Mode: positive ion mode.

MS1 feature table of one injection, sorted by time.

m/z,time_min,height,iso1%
119.961,4.20,2.2e1,-
114.969,4.20,2.1e1,-
156.989,4.20,1.4e1,-
110.976,4.23,1.2e1,-
297.086,4.25,3.0e1,-
112.016,4.25,2.1e1,-
158.000,4.25,1.4e1,-
1083.195,4.27,2.7e1,-
176.965,4.30,3.5e1,-
147.941,4.30,2.0e1,-
382.839,4.30,1.4e1,-
126.966,4.32,2.2e1,-
177.052,4.34,2.6e1,-
223.061,4.35,1.3e1,-
119.957,4.37,2.5e1,-
128.949,4.37,1.9e1,-
103.961,4.37,1.2e1,-
108.959,4.39,2.0e1,-
300.849,4.39,9.1e0,-
191.141,4.40,2.2e1,-
385.845,4.40,1.1e1,-
130.065,4.42,3.4e1,-
182.964,4.44,3.3e1,-
146.956,4.44,1.3e1,-
135.969,4.45,3.0e1,-
112.957,4.45,1.8e1,-
153.956,4.45,1.3e1,-
118.963,4.45,1.3e1,-
473.199,4.47,3.0e1,-
126.970,4.47,1.6e1,-
185.920,4.47,1.6e1,-
243.885,4.47,1.3e1,-
110.977,4.47,1.2e1,-
157.998,4.49,1.6e1,-
159.968,4.49,1.4e1,-
114.966,4.51,2.3e1,-
110.973,4.51,1.7e1,-
662.277,4.52,1.7e1,-
706.048,4.62,4.0e1,-
715.112,4.62,3.9e1,-
112.959,4.62,1.4e1,-
781.174,4.64,2.6e1,-
457.192,4.66,2.0e1,-
158.002,4.66,1.2e1,-
322.989,4.68,4.2e1,-
182.965,4.68,2.5e1,-
187.927,4.68,2.1e1,-
625.133,4.69,3.3e1,-
774.204,4.69,9.1e0,-
125.965,4.71,3.7e1,-
108.961,4.71,2.9e1,-
142.992,4.71,2.3e1,-
512.201,4.71,2.0e1,-
185.920,4.71,2.0e1,-
119.957,4.73,1.5e1,-
398.160,4.76,1.9e1,-
126.967,4.76,1.6e1,-
267.893,4.76,1.3e1,-
130.965,4.78,2.8e1,-
182.960,4.78,2.6e1,-
822.299,4.78,2.5e1,-
529.118,4.78,2.4e1,-
181.923,4.78,1.7e1,-
155.003,4.78,1.7e1,-
184.925,4.78,1.5e1,-
185.925,4.79,1.7e1,-
391.286,4.79,1.1e1,-
367.001,4.81,3.9e1,-
112.015,4.81,1.9e1,-
326.112,4.83,4.1e1,-
577.131,4.83,3.0e1,-
491.129,4.83,2.7e1,-
225.148,4.83,2.5e1,-
283.059,4.83,2.3e1,-
109.970,4.83,1.8e1,-
180.077,4.83,1.3e1,-
503.173,4.85,4.3e1,-
128.954,4.85,2.5e1,-
114.963,4.85,2.4e1,-
187.923,4.86,1.8e1,-
364.009,4.88,3.0e1,-
441.022,4.93,3.5e1,-
995.035,4.93,3.3e1,-
483.976,4.93,2.7e1,-
761.168,4.95,3.6e1,-
686.266,4.95,1.8e1,-
866.188,4.98,2.4e1,-
223.064,5.00,1.8e1,-
297.082,5.02,3.3e1,-
484.976,5.02,3.0e1,-
903.153,5.05,4.2e1,-
116.967,5.05,1.7e1,-
126.968,5.05,1.5e1,-
158.003,5.07,1.7e1,-
574.265,5.08,3.7e1,-
147.952,5.08,1.2e1,-
533.173,5.10,2.6e1,-
201.052,5.10,2.3e1,-
826.315,5.10,1.5e1,-
579.180,5.12,2.5e1,-
561.061,5.12,2.5e1,-
142.989,5.12,2.4e1,-
135.973,5.12,2.2e1,-
525.184,5.12,2.0e1,-
826.301,5.12,2.0e1,-
108.517,5.12,1.8e1,-
540.235,5.13,2.6e1,-
810.292,5.13,2.0e1,-
842.311,5.13,1.4e1,-
144.964,5.13,1.4e1,-
127.037,5.15,4.2e1,-
182.961,5.15,3.2e1,-
614.123,5.15,3.1e1,-
133.100,5.15,2.6e1,-
551.184,5.15,1.3e1,-
128.953,5.17,2.2e1,-
185.983,5.17,1.8e1,-
763.299,5.17,1.1e1,-
130.964,5.19,2.4e1,-
100.958,5.19,2.2e1,-
109.966,5.19,1.6e1,-
139.989,5.20,3.9e1,-
178.991,5.20,2.3e1,-
176.962,5.20,1.7e1,-
619.127,5.22,4.2e1,-
297.084,5.22,2.6e1,-
603.272,5.22,2.3e1,-
153.125,5.22,1.2e1,-
110.977,5.22,1.0e1,-
503.177,5.24,2.5e1,-
686.251,5.24,1.7e1,-
114.963,5.27,2.8e1,-
207.143,5.29,2.9e1,-
135.968,5.29,2.7e1,-
618.254,5.29,2.5e1,-
809.300,5.29,2.2e1,-
119.956,5.29,1.8e1,-
155.001,5.29,1.1e1,-
653.253,5.31,2.4e1,-
391.278,5.31,1.6e1,-
385.124,5.34,3.9e1,-
636.264,5.34,3.4e1,-
662.274,5.34,3.2e1,-
614.130,5.34,2.6e1,-
281.052,5.34,2.1e1,-
179.067,5.34,1.8e1,-
127.039,5.36,3.3e1,-
210.154,5.36,3.2e1,-
503.163,5.36,2.1e1,-
116.969,5.36,1.7e1,-
568.112,5.36,1.7e1,-
456.197,5.37,4.0e1,-
764.309,5.37,2.0e1,-
302.122,5.37,1.4e1,-
185.922,5.39,1.5e1,-
128.950,5.41,2.7e1,-
267.897,5.42,2.4e1,-
184.928,5.42,1.4e1,-
114.971,5.44,2.0e1,-
667.255,5.46,3.8e1,-
516.191,5.46,2.2e1,-
697.251,5.46,1.6e1,-
528.192,5.48,4.3e1,-
119.959,5.48,2.2e1,-
153.124,5.48,1.0e1,-
663.274,5.49,3.2e1,-
790.252,5.49,2.7e1,-
112.957,5.49,2.2e1,-
322.986,5.49,1.6e1,-
152.072,5.49,1.3e1,-
371.133,5.51,2.6e1,-
331.130,5.51,1.8e1,-
811.308,5.51,1.8e1,-
777.291,5.53,3.2e1,-
791.232,5.53,2.0e1,-
109.970,5.53,1.8e1,-
155.001,5.53,1.3e1,-
765.300,5.54,1.2e1,-
300.865,5.54,1.2e1,-
679.244,5.56,2.7e1,-
807.308,5.56,2.7e1,-
191.146,5.56,2.2e1,-
684.257,5.56,2.2e1,-
697.265,5.56,1.9e1,-
311.124,5.56,1.0e1,-
185.985,5.58,2.0e1,-
126.966,5.58,1.8e1,-
243.886,5.58,1.5e1,-
298.853,5.58,1.5e1,-
554.131,5.58,1.1e1,-
636.259,5.59,2.1e1,-
179.070,5.59,1.5e1,-
126.972,5.59,1.3e1,-
323.082,5.59,1.1e1,-
155.968,5.61,1.5e1,-
243.881,5.61,1.3e1,-
384.842,5.61,7.1e0,-
139.990,5.63,3.3e1,-
184.921,5.63,2.0e1,-
189.925,5.63,1.5e1,-
122.060,5.63,1.2e1,-
683.255,5.66,3.2e1,-
313.903,5.66,1.8e1,-
100.079,5.66,1.0e1,-
130.966,5.68,3.0e1,-
153.125,5.68,1.7e1,-
677.231,5.68,1.3e1,-
494.186,5.68,1.1e1,-
124.959,5.70,1.7e1,-
185.922,5.70,1.6e1,-
109.967,5.70,1.5e1,-
438.998,5.71,2.8e1,-
156.994,5.71,1.8e1,-
601.263,5.73,4.2e1,-
645.090,5.73,3.8e1,-
297.081,5.73,2.2e1,-
561.217,5.73,1.7e1,-
455.156,5.73,1.3e1,-
178.991,5.75,1.9e1,-
672.263,5.75,1.1e1,-
329.097,5.76,3.7e1,-
542.201,5.76,3.4e1,-
335.061,5.76,3.2e1,-
212.090,5.76,3.0e1,-
632.252,5.76,2.7e1,-
100.959,5.76,2.5e1,-
664.267,5.76,2.5e1,-
128.031,5.76,1.1e1,-
647.257,5.78,3.3e1,-
590.269,5.78,2.9e1,-
695.256,5.78,2.3e1,-
231.051,5.78,2.3e1,-
332.110,5.78,1.7e1,-
728.180,5.78,1.7e1,-
577.226,5.80,2.1e1,-
391.277,5.80,1.3e1,-
127.036,5.82,1.6e1,-
103.963,5.82,1.2e1,-
128.954,5.83,3.2e1,-
181.926,5.83,2.0e1,-
158.001,5.83,1.5e1,-
149.933,5.85,2.1e1,-
184.924,5.85,1.8e1,-
126.964,5.85,1.5e1,-
188.972,5.87,7.1e0,-
147.933,5.88,1.9e1,-
553.108,5.88,1.9e1,-
112.017,5.90,2.9e1,-
528.195,5.93,3.3e1,-
711.251,5.93,2.5e1,-
187.922,5.93,2.2e1,-
154.999,5.93,1.4e1,-
298.854,5.93,1.0e1,-
112.956,5.95,2.4e1,-
367.110,5.95,2.0e1,-
185.920,5.95,1.8e1,-
211.162,5.95,1.4e1,-
385.123,5.97,4.2e1,-
108.962,5.97,3.2e1,-
231.044,5.97,1.7e1,-
124.957,5.97,1.6e1,-
540.193,5.99,3.7e1,-
335.056,5.99,3.1e1,-
114.970,5.99,2.5e1,-
127.040,5.99,1.9e1,-
605.264,6.00,3.9e1,-
674.206,6.00,3.3e1,-
603.267,6.00,3.1e1,-
124.075,6.00,1.8e1,-
629.224,6.00,1.5e1,-
140.070,6.00,1.3e1,-
211.431,6.00,6.1e0,-
452.210,6.02,3.7e1,-
124.077,6.02,2.0e1,-
110.975,6.02,1.9e1,-
545.202,6.02,1.8e1,-
108.518,6.02,9.1e0,-
128.952,6.04,3.5e1,-
589.261,6.04,3.0e1,-
159.967,6.04,1.3e1,-
161.972,6.04,9.1e0,-
695.245,6.05,3.3e1,-
809.314,6.05,1.6e1,-
233.972,6.07,3.1e1,-
100.955,6.07,2.3e1,-
126.970,6.07,1.3e1,-
514.055,6.07,1.1e1,-
457.201,6.10,4.2e1,-
542.209,6.10,3.8e1,-
559.198,6.10,2.0e1,-
124.957,6.10,1.9e1,-
178.993,6.10,1.7e1,-
158.000,6.12,1.5e1,-
659.219,6.12,1.4e1,-
323.111,6.14,2.5e1,-
662.247,6.14,2.0e1,-
601.268,6.16,3.4e1,-
305.095,6.16,2.3e1,-
297.078,6.16,2.1e1,-
602.108,6.16,1.7e1,-
602.257,6.16,1.7e1,-
421.178,6.16,1.0e1,-
300.061,6.17,4.0e1,-
390.972,6.17,1.7e1,-
155.004,6.17,1.7e1,-
116.974,6.17,1.3e1,-
647.268,6.19,2.9e1,-
102.507,6.19,2.1e1,-
183.923,6.19,1.3e1,-
287.143,6.21,2.0e1,-
212.089,6.21,2.0e1,-
122.061,6.21,1.9e1,-
135.970,6.22,2.5e1,-
114.970,6.22,2.5e1,-
567.135,6.24,1.3e1,-
109.514,6.24,8.1e0,-
108.513,6.26,1.8e1,-
322.987,6.27,2.1e1,-
109.968,6.27,1.8e1,-
696.243,6.27,1.6e1,-
508.197,6.27,1.5e1,-
156.966,6.27,1.4e1,-
236.939,6.27,1.1e1,-
325.109,6.29,2.2e1,-
181.924,6.29,1.8e1,-
103.962,6.29,1.3e1,-
189.930,6.29,1.3e1,-
153.124,6.29,1.1e1,-
184.926,6.31,1.9e1,-
678.259,6.31,1.0e1,-
711.254,6.33,2.5e1,-
503.310,6.33,1.7e1,-
158.004,6.34,1.8e1,-
709.258,6.36,4.2e1,-
300.058,6.36,3.7e1,-
668.085,6.36,3.0e1,-
124.955,6.36,2.1e1,-
710.270,6.36,1.5e1,-
109.028,6.36,1.1e1,-
727.269,6.38,3.4e1,-
603.274,6.38,3.3e1,-
231.050,6.38,3.2e1,-
604.116,6.38,2.4e1,-
538.218,6.38,1.9e1,-
149.933,6.38,1.8e1,-
305.100,6.39,4.3e1,-
665.092,6.39,3.2e1,-
670.079,6.39,2.7e1,-
403.031,6.39,2.6e1,-
749.110,6.39,2.4e1,-
173.130,6.39,2.3e1,-
127.038,6.39,1.9e1,-
223.061,6.39,1.0e1,-
666.285,6.41,4.3e1,-
528.192,6.41,4.1e1,-
105.072,6.41,3.7e1,-
509.193,6.41,3.2e1,-
169.976,6.41,2.5e1,-
636.274,6.41,1.5e1,-
283.035,6.41,1.3e1,-
588.254,6.43,3.4e1,-
665.082,6.43,2.8e1,-
185.982,6.43,2.0e1,-
193.152,6.43,1.8e1,-
213.039,6.43,1.4e1,-
667.096,6.44,2.9e1,-
751.251,6.44,1.6e1,-
100.958,6.48,2.9e1,-
153.958,6.48,2.4e1,-
122.058,6.48,1.8e1,-
709.271,6.50,2.9e1,-
158.000,6.50,1.8e1,-
184.922,6.50,1.5e1,-
128.030,6.51,9.1e0,-
178.989,6.53,2.7e1,-
185.985,6.53,2.4e1,-
156.970,6.53,2.2e1,-
153.126,6.53,9.7e0,-
102.011,6.53,8.1e0,-
112.957,6.55,3.1e1,-
185.925,6.55,2.3e1,-
243.886,6.56,1.8e1,-
126.970,6.56,1.6e1,-
109.513,6.58,6.1e0,-
243.881,6.60,2.3e1,-
789.291,6.60,2.1e1,-
304.860,6.60,1.6e1,-
118.960,6.61,1.2e1,-
306.888,6.61,8.2e0,-
112.015,6.63,3.3e1,-
683.249,6.63,2.9e1,-
368.052,6.63,1.7e1,-
295.891,6.63,1.0e1,-
149.024,6.63,9.1e0,-
189.090,6.65,3.7e1,-
400.044,6.65,2.7e1,-
601.115,6.65,2.4e1,-
103.964,6.65,1.1e1,-
101.101,6.65,9.1e0,-
187.924,6.67,3.8e1,-
